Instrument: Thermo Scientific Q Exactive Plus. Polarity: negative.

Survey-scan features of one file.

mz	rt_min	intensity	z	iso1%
483.333	11.97	2.1e5	1	30
193.087	11.97	2.0e5	-	-
349.203	11.97	1.2e5	-	-
362.198	11.97	1.1e5	-	-
355.083	11.97	9.5e4	-	-
191.008	11.97	9.2e4	-	-
521.313	11.97	8.4e4	-	-
313.239	11.97	7.3e4	-	-
101.981	11.99	4.6e5	-	-
124.002	11.99	2.0e5	-	-
84.991	11.99	1.4e5	-	-
258.916	11.99	1.2e5	-	-
442.290	11.99	1.0e5	-	-
417.182	11.99	9.6e4	-	-
457.282	11.99	9.2e4	1	32
475.268	12.00	2.3e5	1	22
531.300	12.00	2.2e5	1	29
243.160	12.00	1.3e5	-	-
483.242	12.00	1.1e5	-	-
492.296	12.00	1.1e5	-	-
484.302	12.00	1.0e5	-	-
413.164	12.00	9.2e4	-	-
639.304	12.00	8.5e4	1	30
451.271	12.00	8.3e5	1	26
461.291	12.00	3.6e5	1	32
541.321	12.00	1.5e5	1	37
449.255	12.00	1.4e5	1	23
403.249	12.00	1.4e5	-	-
523.274	12.00	1.0e5	-	-
363.218	12.00	8.4e4	-	-
447.135	12.00	8.1e4	-	-
527.305	12.00	7.7e4	-	-
351.218	12.00	7.6e4	-	-
511.274	12.02	8.8e5	1	31
619.279	12.02	3.3e5	1	36
425.201	12.02	2.5e5	1	20
545.314	12.02	1.7e5	1	33
168.987	12.02	1.1e5	-	-
393.265	12.03	2.0e5	-	-
369.229	12.03	1.1e5	1	20
368.191	12.05	4.6e5	1	22
239.060	12.05	4.2e5	-	-
483.255	12.05	2.3e5	-	-
378.287	12.05	2.2e5	-	-
300.255	12.05	1.6e5	-	-
493.225	12.05	1.6e5	1	31
298.145	12.05	1.3e5	-	-
479.302	12.05	1.2e5	1	27
543.337	12.05	9.2e4	-	-
334.260	12.05	5.1e5	1	20
449.328	12.06	6.3e5	1	28
481.318	12.06	3.2e5	1	25
449.292	12.06	2.1e5	1	29
551.305	12.06	7.1e4	-	-
499.311	12.07	8.8e5	1	29
465.323	12.07	5.2e5	1	29
218.028	12.07	3.0e5	-	-
553.339	12.07	2.3e5	1	32
467.338	12.07	9.2e4	1	30
522.344	12.08	4.2e5	1	29
243.161	12.08	4.2e5	1	15
319.156	12.08	1.7e5	-	-
551.323	12.08	1.6e5	1	28
331.250	12.08	1.5e5	-	-
343.104	12.08	1.3e5	-	-
311.223	12.08	1.2e5	1	22
102.949	12.08	1.2e5	-	-
435.312	12.08	9.4e4	-	-
542.291	12.10	2.2e5	1	51
463.271	12.10	1.7e5	1	28
315.064	12.10	8.8e4	-	-
721.431	12.10	8.4e4	-	-
435.276	12.10	3.2e5	1	24
397.170	12.10	1.2e5	-	-
353.234	12.11	1.9e5	1	22
383.072	12.11	1.8e5	-	-
543.349	12.11	1.4e5	-	-
185.950	12.11	1.4e5	-	-
397.206	12.12	4.9e5	1	23
291.161	12.12	3.8e5	1	18
300.201	12.12	2.9e5	1	17
619.278	12.12	2.5e5	1	41
337.166	12.12	1.8e5	-	-
565.284	12.12	1.1e5	1	32
367.213	12.12	7.7e4	1	33
451.217	12.13	6.1e5	1	28
424.181	12.13	1.5e5	-	-
529.260	12.13	1.4e5	-	-
277.145	12.13	9.4e4	-	-
245.176	12.13	9.1e4	-	-
463.307	12.14	5.0e5	1	31
449.162	12.14	3.5e5	1	24
397.260	12.14	2.1e5	1	22
253.145	12.14	1.7e5	-	-
571.295	12.14	1.4e5	1	42
285.208	12.14	9.6e4	-	-
403.250	12.14	7.6e4	-	-
259.192	12.15	2.9e5	-	-
223.134	12.15	2.7e5	-	-
413.255	12.15	1.4e5	1	19
